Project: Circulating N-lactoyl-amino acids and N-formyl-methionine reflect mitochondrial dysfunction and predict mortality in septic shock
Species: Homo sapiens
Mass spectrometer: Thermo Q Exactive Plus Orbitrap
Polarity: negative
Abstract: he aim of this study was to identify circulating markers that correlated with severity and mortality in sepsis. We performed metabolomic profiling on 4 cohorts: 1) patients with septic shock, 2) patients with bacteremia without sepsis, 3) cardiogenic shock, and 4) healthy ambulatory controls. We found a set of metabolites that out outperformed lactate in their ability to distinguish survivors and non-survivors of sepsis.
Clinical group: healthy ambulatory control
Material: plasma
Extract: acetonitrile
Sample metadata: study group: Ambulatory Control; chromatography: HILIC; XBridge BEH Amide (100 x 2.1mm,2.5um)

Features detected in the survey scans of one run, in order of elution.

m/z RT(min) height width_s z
552.896 5.47 3.9e5 6 -
354.925 5.47 3.6e5 14 -
604.866 5.47 3.4e5 13 -
648.854 5.47 3.3e5 13 1
842.830 5.47 2.8e5 6 -
882.765 5.47 2.4e5 12 -
454.900 5.47 2.3e5 13 -
158.982 5.47 2.1e5 12 -
884.766 5.47 1.8e5 9 -
240.952 5.47 1.6e5 12 -
531.884 5.47 1.5e5 8 -
230.044 5.47 1.4e5 9 -
356.923 5.47 1.0e5 10 -
314.931 5.47 1.0e5 14 -
690.809 5.47 9.6e4 12 -
546.824 5.47 8.0e4 17 -
88.238 5.47 7.6e4 10 -
312.823 5.47 6.4e4 15 -
454.919 5.49 5.4e5 10 -
433.907 5.49 4.2e5 10 -
108.013 5.49 3.8e5 5 -
205.989 5.49 2.9e5 5 -
277.033 5.49 2.8e5 13 -
237.953 5.49 2.7e5 13 -
158.984 5.49 2.2e5 9 -
155.923 5.49 2.1e5 14 -
606.864 5.49 1.9e5 8 -
412.908 5.49 1.4e5 13 -
844.829 5.49 1.4e5 5 -
435.905 5.49 1.2e5 9 -
980.741 5.49 1.1e5 9 -
71.878 5.49 1.0e5 7 -
736.797 5.49 9.4e4 6 -
534.883 5.49 8.9e4 9 -
113.001 5.49 8.0e4 14 -
340.927 5.49 7.1e4 12 -
592.831 5.49 6.4e4 12 -
228.028 5.51 6.1e5 7 -
144.973 5.51 1.9e5 15 -
122.960 5.51 1.1e5 12 -
316.031 5.53 6.8e5 5 -
577.926 5.53 6.4e5 6 -
678.912 5.53 5.1e5 6 -
339.961 5.53 4.8e5 5 -
170.033 5.53 4.1e5 6 -
538.925 5.53 3.9e5 6 -
680.913 5.53 3.3e5 5 -
92.048 5.53 3.2e5 6 -
437.938 5.53 2.8e5 6 -
424.917 5.53 2.7e5 6 -
579.925 5.53 2.5e5 6 -
816.825 5.53 2.4e5 3 -
776.890 5.53 2.4e5 5 -
344.969 5.53 2.4e5 5 -
484.938 5.53 2.3e5 6 -
675.902 5.53 2.3e5 6 -
718.848 5.53 2.3e5 6 -
158.070 5.53 2.2e5 12 -
205.090 5.53 2.2e5 5 -
260.065 5.53 2.1e5 3 -
337.928 5.53 1.9e5 12 -
522.894 5.53 1.8e5 5 -
375.009 5.53 1.7e5 7 -
190.024 5.53 1.5e5 5 -
386.961 5.53 1.3e5 5 -
720.847 5.53 1.2e5 5 -
313.936 5.53 1.1e5 13 -
288.984 5.53 1.0e5 6 -
369.008 5.53 1.0e5 6 -
584.934 5.53 9.4e4 5 -
199.038 5.53 8.3e4 16 -
438.905 5.53 6.2e4 10 -
511.985 5.55 6.4e5 5 -
191.007 5.55 6.2e5 5 -
612.972 5.55 4.1e5 5 -
175.012 5.55 4.0e5 6 -
170.043 5.55 3.5e5 6 -
217.051 5.55 3.5e5 5 -
157.055 5.55 3.5e5 13 -
169.002 5.55 3.4e5 6 -
326.940 5.55 3.2e5 6 -
147.017 5.55 3.2e5 5 -
217.042 5.55 3.2e5 5 -
244.994 5.55 2.9e5 5 -
156.972 5.55 2.5e5 15 -
416.006 5.55 2.5e5 5 -
219.038 5.55 2.0e5 6 -
187.997 5.55 1.9e5 6 -
144.007 5.55 1.7e5 5 -
620.871 5.55 1.6e5 5 -
582.914 5.55 1.6e5 6 -
119.045 5.55 1.3e5 10 -
89.038 5.55 1.2e5 6 -
472.985 5.55 1.0e5 5 -
156.926 5.57 6.9e5 9 -
263.095 5.57 6.1e5 5 -
157.001 5.57 5.9e5 13 -
257.066 5.57 5.5e5 5 -
326.016 5.57 4.5e5 6 -
423.994 5.57 4.4e5 6 -
156.968 5.57 4.4e5 13 -
271.114 5.57 3.9e5 9 -
156.976 5.57 2.3e5 13 -
134.944 5.57 1.7e5 13 -
171.006 5.57 1.3e5 14 -
222.048 5.57 1.3e5 8 -
453.906 5.57 9.5e4 10 -
466.985 5.57 8.2e4 6 -
258.945 5.57 7.6e4 14 -
296.901 5.59 5.1e5 15 -
157.016 5.59 4.0e5 16 -
256.947 5.59 3.6e5 16 -
394.878 5.59 3.4e5 16 -
280.037 5.59 2.3e5 5 -
214.956 5.59 2.1e5 15 -
168.078 5.59 2.0e5 9 -
243.039 5.59 1.7e5 5 -
295.906 5.59 1.1e5 10 -
391.897 5.59 8.7e4 16 -
157.058 5.60 6.1e5 12 -
145.062 5.60 3.7e5 7 -
221.031 5.60 2.3e5 5 -
196.926 5.60 2.2e5 12 -
238.093 5.60 1.8e5 6 -
265.075 5.60 1.8e5 8 -
244.113 5.60 1.7e5 6 -
214.023 5.60 1.7e5 7 -
266.055 5.60 1.2e5 6 -
448.847 5.60 1.1e5 9 -
492.837 5.60 6.5e4 6 -
213.961 5.60 4.7e4 6 -
271.070 5.62 5.1e5 3 -
277.134 5.62 4.3e5 10 -
252.893 5.62 3.5e5 9 -
350.870 5.62 2.2e5 10 -
411.982 5.62 1.8e5 5 -
156.927 5.62 1.6e5 10 -
292.081 5.62 1.6e5 5 -
274.124 5.62 1.5e5 8 -
267.090 5.62 1.5e5 8 -
286.060 5.62 1.5e5 6 -
116.047 5.62 1.4e5 5 -
229.086 5.62 1.2e5 8 -
215.015 5.62 1.1e5 6 -
254.891 5.62 9.2e4 7 -
97.965 5.62 6.7e4 17 -
177.041 5.62 6.3e4 6 -
352.868 5.62 5.8e4 19 -
293.176 5.62 5.6e4 7 -
192.958 5.62 5.5e4 6 -
196.994 5.62 5.4e4 6 -
127.015 5.62 3.4e4 6 -
129.019 5.64 3.7e5 8 -
116.960 5.64 3.5e5 7 -
314.005 5.64 2.0e5 6 -
307.037 5.64 1.8e5 5 -
155.046 5.64 1.7e5 7 -
95.986 5.64 1.3e5 8 -
296.882 5.64 1.2e5 10 -
154.062 5.64 9.4e4 6 -
287.076 5.64 9.2e4 6 -
143.108 5.64 8.2e4 6 -
72.970 5.64 6.9e4 6 -
132.020 5.64 4.8e4 6 -
120.055 5.66 6.1e5 6 -
327.153 5.66 5.9e5 6 -
199.001 5.66 5.6e5 5 -
212.160 5.66 4.1e5 5 -
253.984 5.66 3.9e5 5 -
197.033 5.66 3.7e5 5 -
236.861 5.66 3.6e5 6 -
318.096 5.66 3.6e5 5 -
288.213 5.66 3.3e5 5 -
256.086 5.66 3.2e5 5 -
119.048 5.66 2.9e5 6 -
118.008 5.66 2.5e5 5 -
203.104 5.66 2.1e5 5 -
279.156 5.66 2.1e5 5 -
351.961 5.66 1.6e5 5 -
303.131 5.66 1.6e5 5 -
334.839 5.66 1.3e5 7 -
84.009 5.66 7.3e4 8 -
88.004 5.66 5.8e4 5 -
134.047 5.66 4.6e4 6 -
118.005 5.66 4.1e4 5 -
117.019 5.68 3.2e5 5 -
160.949 5.68 2.9e5 7 -
105.019 5.68 2.8e5 7 -
118.094 5.68 2.6e5 4 -
100.004 5.68 5.7e4 9 -
136.033 5.68 5.6e4 5 -
336.971 5.70 7.3e5 3 -
132.067 5.70 4.1e5 5 -
196.983 5.72 7.3e5 5 -
590.968 5.74 7.3e5 3 -
754.974 5.74 6.2e5 5 -
255.056 5.74 4.9e5 3 -
813.016 5.74 4.9e5 9 -
124.006 5.74 2.1e5 9 -
127.997 5.76 7.2e5 9 -
648.046 5.76 6.2e5 5 -
732.057 5.76 4.1e5 5 -
362.033 5.76 3.3e5 6 -
198.027 5.76 3.3e5 5 -
196.020 5.76 2.9e5 6 -
360.027 5.76 2.8e5 5 -
140.108 5.78 7.3e5 10 -
537.017 5.78 5.4e5 21 -
305.000 5.78 5.4e5 7 -
223.006 5.78 4.4e5 32 -
850.023 5.78 3.5e5 17 2
121.030 5.78 2.1e5 35 -
278.024 5.78 2.0e5 5 -
223.057 5.78 1.8e5 9 -
126.017 5.78 1.4e5 9 -
222.910 5.80 3.3e5 8 -
780.502 5.80 3.2e5 16 -
469.002 5.80 2.9e5 25 -
174.037 5.80 2.9e5 34 -
223.038 5.80 2.7e5 9 -
468.995 5.82 5.4e5 30 -
768.020 5.82 5.4e5 11 -
76.257 5.82 4.8e5 33 -
79.451 5.82 4.1e5 15 -
304.847 5.82 4.0e5 7 -
821.504 5.82 3.3e5 8 -
305.205 5.82 3.2e5 6 -
96.759 5.82 2.9e5 33 -
792.483 5.82 2.8e5 5 -
386.774 5.82 2.8e5 5 -
616.020 5.82 2.7e5 31 -
897.508 5.82 2.5e5 33 -
768.522 5.82 2.5e5 8 -
659.002 5.82 2.4e5 6 -
387.285 5.82 2.2e5 5 -
691.195 5.82 1.8e5 14 -
70.451 5.82 1.5e5 8 -
70.340 5.84 7.3e5 20 -
717.044 5.84 6.9e5 20 -
822.006 5.84 5.7e5 16 -
809.022 5.84 5.5e5 9 2
469.064 5.84 5.4e5 20 -
727.019 5.84 5.3e5 13 -
533.992 5.84 4.9e5 16 -
891.026 5.84 3.9e5 8 2
126.006 5.84 2.6e5 33 -
635.992 5.84 2.5e5 9 -
305.083 5.84 2.3e5 15 -
705.986 5.84 2.1e5 7 -
73.002 5.84 2.1e5 13 -
885.965 5.84 2.0e5 7 -
727.521 5.84 1.8e5 11 -
82.114 5.84 1.5e5 14 -
483.133 5.86 6.3e5 3 -
880.048 5.86 5.1e5 17 -
862.004 5.86 4.9e5 7 -
223.035 5.86 4.6e5 32 -
686.018 5.86 4.4e5 9 -
305.052 5.86 3.2e5 7 -
118.969 5.86 3.0e5 20 -
171.028 5.86 2.9e5 26 -
592.029 5.86 2.7e5 10 -
862.506 5.86 2.4e5 11 -
616.996 5.86 2.2e5 6 -
70.339 5.86 1.8e5 18 -
183.064 5.86 1.6e5 14 -
305.047 5.87 6.3e5 33 -
469.057 5.87 4.1e5 14 -
387.060 5.87 3.4e5 14 -
986.012 5.87 2.5e5 18 -
932.026 5.87 2.4e5 8 -
117.019 5.87 1.7e5 11 -
105.038 5.87 1.5e5 7 -
577.059 5.89 6.9e5 5 -
106.986 5.89 4.1e5 33 -
97.027 5.89 3.6e5 15 -
228.062 5.89 3.0e5 6 -
619.020 5.89 2.9e5 32 -
289.012 5.89 2.6e5 13 -
263.020 5.89 2.2e5 11 -
645.016 5.89 2.0e5 10 -
280.979 5.89 2.0e5 22 -
127.997 5.91 7.2e5 20 -
743.045 5.91 5.0e5 5 -
661.042 5.91 4.0e5 6 -
140.009 5.91 3.2e5 16 -
511.027 5.91 2.1e5 10 -
117.259 5.91 1.5e5 22 -
400.072 5.93 6.4e5 8 -
482.075 5.93 3.5e5 5 -
701.023 5.93 2.5e5 25 -
258.047 5.95 5.2e5 8 -
920.046 5.95 4.8e5 13 -
340.051 5.95 4.6e5 6 -
176.044 5.95 4.2e5 7 -
422.054 5.95 3.3e5 7 -
183.014 5.95 2.9e5 31 -
141.041 5.97 5.9e5 10 -
596.054 5.97 5.4e5 7 -
305.000 5.97 4.7e5 18 -
234.070 5.97 4.5e5 6 -
208.020 5.97 4.2e5 7 -
681.067 5.97 3.1e5 6 -
304.963 5.97 1.9e5 13 -
226.028 5.97 1.7e5 25 -
115.077 5.97 1.3e5 8 -
514.051 5.99 7.3e5 7 -
599.064 5.99 4.8e5 7 -
211.030 5.99 4.0e5 6 -
293.034 5.99 2.3e5 8 -
172.033 5.99 2.2e5 5 -
126.017 5.99 1.9e5 13 -
377.055 6.01 5.9e5 9 -
459.059 6.01 5.3e5 9 -
305.200 6.01 3.3e5 9 -
113.036 6.01 3.3e5 7 -
541.062 6.01 3.2e5 8 -
223.131 6.01 3.0e5 30 -
114.020 6.01 2.1e5 11 -
95.025 6.01 1.7e5 14 -
362.982 6.01 1.7e5 25 -
962.050 6.03 2.4e5 18 -
386.770 6.03 1.7e5 7 -
118.041 6.03 1.4e5 10 -
154.012 6.05 1.9e5 7 -
87.045 6.05 1.7e5 42 -
286.974 6.07 2.2e5 10 -
141.044 6.07 2.1e5 6 -
420.098 6.10 7.7e5 5 -
228.049 6.10 6.5e5 5 -
502.101 6.10 5.5e5 7 -
414.037 6.10 4.9e5 5 -
81.991 6.10 4.4e5 26 -
185.076 6.10 3.6e5 8 -
496.040 6.10 2.1e5 6 -
272.013 6.10 1.3e5 16 -
368.977 6.12 4.7e5 24 -
155.033 6.12 3.8e5 34 -
74.025 6.12 1.6e5 16 -
140.994 6.14 6.1e5 7 -
265.017 6.14 2.9e5 34 -
141.031 6.16 5.5e5 15 -
308.031 6.16 3.7e5 33 -
128.005 6.16 3.1e5 28 -
307.950 6.16 2.2e5 7 -
73.002 6.16 2.1e5 9 -
223.058 6.16 2.0e5 22 -
700.954 6.16 2.0e5 15 -
720.950 6.16 1.6e5 16 -
741.956 6.16 1.5e5 8 -
845.465 6.16 1.4e5 10 -
961.047 6.18 7.8e5 10 -
657.499 6.18 6.2e5 10 -
686.018 6.18 5.8e5 6 -
710.481 6.18 5.5e5 8 2
721.959 6.18 5.3e5 10 -
873.985 6.18 5.2e5 7 2
533.992 6.18 5.0e5 10 2
838.042 6.18 4.7e5 6 2
792.484 6.18 3.9e5 10 -
553.013 6.18 3.7e5 10 -
222.908 6.18 3.5e5 8 -
967.967 6.18 2.9e5 8 -
763.464 6.18 2.1e5 7 2
108.007 6.18 2.0e5 15 -
868.923 6.18 1.9e5 9 -
302.139 6.18 1.9e5 21 -
586.975 6.20 7.3e5 11 -
616.497 6.20 6.2e5 8 -
862.004 6.20 5.6e5 8 -
727.020 6.20 5.1e5 10 2
635.992 6.20 4.9e5 10 -
803.961 6.20 4.9e5 13 2
850.024 6.20 4.5e5 8 -
891.025 6.20 3.8e5 7 -
553.988 6.20 3.6e5 10 -
688.974 6.20 3.6e5 16 -
821.505 6.20 3.4e5 9 -
955.986 6.20 3.3e5 8 -
932.026 6.20 3.1e5 7 -
833.485 6.20 3.0e5 10 -
884.956 6.20 2.8e5 11 -
862.506 6.20 2.6e5 6 -
639.956 6.20 2.5e5 11 -
371.015 6.20 2.4e5 11 -
328.000 6.20 2.0e5 18 -
82.114 6.20 1.8e5 8 -
88.563 6.20 1.5e5 6 -
70.340 6.22 7.7e5 7 -
832.983 6.22 7.4e5 8 -
809.023 6.22 6.0e5 7 2
914.986 6.22 5.8e5 6 -
920.046 6.22 5.7e5 6 -
698.500 6.22 5.7e5 7 2
860.996 6.22 5.6e5 9 -
534.017 6.22 5.3e5 11 -
594.990 6.22 5.3e5 10 -
739.501 6.22 4.4e5 8 -
79.451 6.22 4.1e5 8 -
944.006 6.22 3.9e5 9 -
